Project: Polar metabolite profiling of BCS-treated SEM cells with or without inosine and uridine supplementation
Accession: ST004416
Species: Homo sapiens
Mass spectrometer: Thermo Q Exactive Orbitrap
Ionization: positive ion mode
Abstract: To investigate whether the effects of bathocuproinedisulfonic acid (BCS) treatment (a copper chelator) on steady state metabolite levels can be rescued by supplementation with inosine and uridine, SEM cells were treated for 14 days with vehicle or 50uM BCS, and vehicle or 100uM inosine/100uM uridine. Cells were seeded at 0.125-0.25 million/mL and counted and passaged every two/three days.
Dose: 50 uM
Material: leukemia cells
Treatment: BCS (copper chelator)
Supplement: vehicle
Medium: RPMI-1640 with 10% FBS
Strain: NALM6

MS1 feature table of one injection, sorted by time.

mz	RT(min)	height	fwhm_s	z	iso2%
328.109	4.07	1.0e5	14	-	-
627.533	4.07	7.3e4	11	-	-
810.006	4.09	1.9e5	14	-	-
253.116	4.09	1.5e5	10	-	-
121.076	4.09	9.2e4	8	-	-
396.200	4.09	6.7e4	14	-	-
157.061	4.10	1.5e5	36	-	-
314.146	4.10	1.2e5	43	-	-
84.620	4.10	8.9e4	7	-	-
188.092	4.10	7.7e4	5	-	-
308.097	4.10	7.2e4	10	-	-
414.223	4.12	3.7e5	13	-	-
810.055	4.12	1.5e5	15	-	-
280.162	4.12	9.8e4	34	-	-
414.782	4.12	9.4e4	14	-	-
175.148	4.12	9.4e4	32	-	-
125.071	4.14	5.4e5	18	-	-
705.581	4.16	1.0e5	10	-	-
174.185	4.16	7.7e4	16	-	-
141.139	4.18	3.4e5	14	-	-
719.464	4.18	1.5e5	12	-	-
284.041	4.18	6.8e4	7	-	-
741.478	4.20	1.3e5	16	-	-
697.451	4.20	1.2e5	20	2	-
205.071	4.20	1.1e5	28	-	-
90.547	4.20	9.4e4	11	-	-
835.603	4.20	9.3e4	13	-	-
461.208	4.20	8.9e4	10	-	-
237.169	4.20	7.8e4	9	-	-
201.087	4.22	8.9e5	31	1	-
350.985	4.22	1.9e5	52	-	-
413.919	4.22	1.2e5	23	-	-
681.482	4.22	1.1e5	13	-	-
369.352	4.22	9.5e4	12	-	-
414.971	4.22	8.5e4	9	-	-
808.017	4.22	8.3e4	10	-	-
548.504	4.24	1.6e5	7	-	-
407.000	4.24	1.4e5	26	-	-
179.064	4.24	1.1e5	33	-	-
132.094	4.24	7.1e4	18	-	-
814.972	4.26	2.1e5	71	-	-
210.043	4.26	1.3e5	25	-	-
785.503	4.26	1.1e5	12	-	-
720.551	4.26	8.6e4	24	-	-
381.169	4.26	8.2e4	14	-	-
752.514	4.26	7.6e4	18	-	-
199.144	4.26	6.3e4	10	-	-
89.997	4.28	1.0e6	56	-	-
413.773	4.28	3.6e5	5	-	-
760.459	4.28	1.2e5	10	-	-
614.482	4.28	7.8e4	25	-	-
144.102	4.30	2.4e5	20	-	-
71.939	4.30	1.8e5	6	-	-
189.087	4.30	1.3e5	21	-	-
209.092	4.30	1.2e5	31	-	-
310.310	4.30	1.1e5	25	-	-
138.055	4.30	8.8e4	31	-	-
737.434	4.30	8.5e4	12	-	-
782.974	4.30	7.9e4	7	-	-
413.951	4.32	2.5e5	5	-	-
84.508	4.32	1.6e5	16	-	-
608.385	4.32	1.6e5	15	-	-
254.107	4.32	1.1e5	26	-	-
649.381	4.32	8.4e4	9	-	-
829.532	4.32	7.7e4	18	-	-
397.981	4.32	6.8e4	13	-	-
790.557	4.33	1.1e5	16	-	-
328.110	4.33	9.4e4	7	-	-
133.079	4.33	8.7e4	10	-	-
91.107	4.33	8.7e4	14	-	-
652.410	4.33	8.3e4	10	-	-
413.788	4.35	2.9e5	26	-	-
435.939	4.35	1.3e5	31	-	-
174.128	4.35	1.1e5	22	-	-
693.408	4.35	1.0e5	12	-	-
299.161	4.35	6.9e4	11	-	-
413.781	4.37	6.2e5	66	1	-
132.096	4.37	3.0e5	20	-	-
91.054	4.37	1.9e5	25	-	-
103.039	4.37	1.4e5	39	-	-
315.174	4.37	9.9e4	26	-	-
544.033	4.39	7.5e5	39	1	-
418.008	4.39	3.7e5	68	-	-
90.108	4.39	3.7e5	56	-	-
414.979	4.39	2.6e5	52	-	-
71.939	4.39	1.8e5	9	-	-
530.071	4.39	1.4e5	13	-	-
90.218	4.39	1.3e5	46	-	-
584.858	4.39	1.3e5	7	-	-
308.097	4.39	9.1e4	10	-	-
90.547	4.39	8.7e4	14	-	-
87.399	4.39	8.1e4	7	-	-
121.076	4.39	7.1e4	7	-	-
242.066	4.39	7.0e4	6	-	-
414.042	4.41	4.9e5	70	-	-
413.960	4.41	3.6e5	33	-	-
217.070	4.41	1.7e5	40	-	-
570.458	4.41	1.5e5	11	-	-
665.463	4.41	1.2e5	20	-	-
137.046	4.41	8.8e4	10	-	-
154.050	4.41	8.0e4	15	-	-
818.927	4.41	7.5e4	7	-	-
115.086	4.41	6.3e4	11	-	-
95.060	4.41	6.2e4	9	-	-
413.022	4.43	1.2e5	18	-	-
400.304	4.45	8.0e4	10	-	-
199.144	4.45	6.8e4	10	-	-
103.500	4.47	3.5e5	74	-	-
144.175	4.47	1.9e5	16	-	-
216.196	4.47	1.1e5	7	-	-
209.059	4.47	1.1e5	10	-	-
328.110	4.47	8.5e4	6	-	-
163.112	4.47	8.2e4	16	-	-
380.964	4.49	2.9e5	29	-	-
414.984	4.49	2.0e5	33	-	-
164.143	4.49	1.6e5	80	-	-
158.096	4.49	1.3e5	49	-	-
180.175	4.49	7.6e4	8	-	-
155.107	4.51	9.0e4	8	-	-
305.268	4.51	8.2e4	7	-	-
213.123	4.51	7.8e4	14	-	-
395.994	4.53	1.8e5	55	-	-
84.508	4.53	1.6e5	10	-	-
675.437	4.53	1.3e5	9	-	-
353.324	4.53	9.3e4	9	-	-
89.995	4.55	4.4e5	70	-	-
396.979	4.55	3.7e5	28	-	-
158.190	4.55	3.0e5	32	-	-
415.972	4.55	1.6e5	37	-	-
436.932	4.55	1.1e5	55	-	-
85.028	4.55	1.0e5	21	-	-
362.973	4.55	8.6e4	14	-	-
247.088	4.55	8.0e4	11	-	-
459.974	4.55	7.8e4	9	-	-
144.065	4.56	1.9e5	67	-	-
621.439	4.56	9.2e4	7	-	-
88.112	4.56	8.7e4	14	-	-
71.939	4.60	1.6e5	11	-	-
414.083	4.60	1.0e5	9	-	-
430.001	4.62	4.3e5	30	-	-
287.087	4.62	3.0e5	28	-	-
215.066	4.62	1.9e5	22	-	-
136.112	4.62	1.9e5	99	-	-
132.061	4.62	1.4e5	33	-	-
160.060	4.62	1.1e5	15	-	-
241.027	4.62	7.8e4	9	-	-
752.513	4.62	7.7e4	10	-	-
431.093	4.64	8.5e5	11	1	-
535.092	4.64	3.6e5	25	-	-
142.050	4.64	2.9e5	31	-	-
266.088	4.64	2.3e5	23	-	-
125.090	4.64	1.7e5	8	-	-
90.219	4.64	1.2e5	43	-	-
166.050	4.64	1.1e5	22	-	-
128.034	4.66	1.2e5	48	-	-
132.096	4.68	5.3e5	9	-	-
118.081	4.68	4.4e5	10	-	-
438.060	4.68	3.9e5	11	-	-
245.076	4.68	3.5e5	10	-	-
173.128	4.68	3.4e5	34	-	-
188.184	4.68	3.1e5	20	-	-
132.143	4.68	2.9e5	13	-	-
146.980	4.68	2.8e5	74	-	-
132.094	4.68	2.2e5	10	-	-
118.079	4.68	1.8e5	17	-	-
355.004	4.68	1.7e5	18	-	-
869.943	4.68	1.6e5	9	-	-
178.159	4.68	1.6e5	64	-	-
361.124	4.68	1.5e5	31	-	-
679.008	4.68	1.4e5	33	-	-
230.066	4.68	1.3e5	15	-	-
347.097	4.68	1.2e5	16	-	-
304.066	4.68	1.2e5	13	-	-
80.049	4.68	1.2e5	8	-	-
188.092	4.68	1.1e5	10	-	-
197.056	4.68	1.1e5	8	-	-
231.097	4.70	1.0e6	36	1	-
144.982	4.70	7.0e5	78	-	-
162.076	4.70	6.5e5	15	-	-
225.087	4.70	2.7e5	18	-	-
242.066	4.70	2.2e5	18	-	-
108.044	4.70	2.1e5	14	-	-
196.072	4.70	2.1e5	10	-	-
138.122	4.70	1.9e5	20	-	-
228.098	4.70	1.8e5	10	-	-
271.038	4.70	1.7e5	11	-	-
314.146	4.70	1.3e5	7	-	-
329.061	4.70	1.2e5	8	-	-
90.547	4.70	1.2e5	20	-	-
289.072	4.72	2.7e5	22	-	-
763.491	4.72	2.3e5	14	-	-
91.107	4.72	2.0e5	21	-	-
114.055	4.72	1.5e5	49	-	-
124.039	4.72	1.4e5	43	-	-
248.149	4.72	1.1e5	18	-	-
283.038	4.74	9.7e5	29	1	-
459.069	4.74	3.2e5	20	-	-
628.381	4.74	3.0e5	25	-	-
133.099	4.74	2.9e5	16	-	-
129.066	4.74	2.2e5	15	-	-
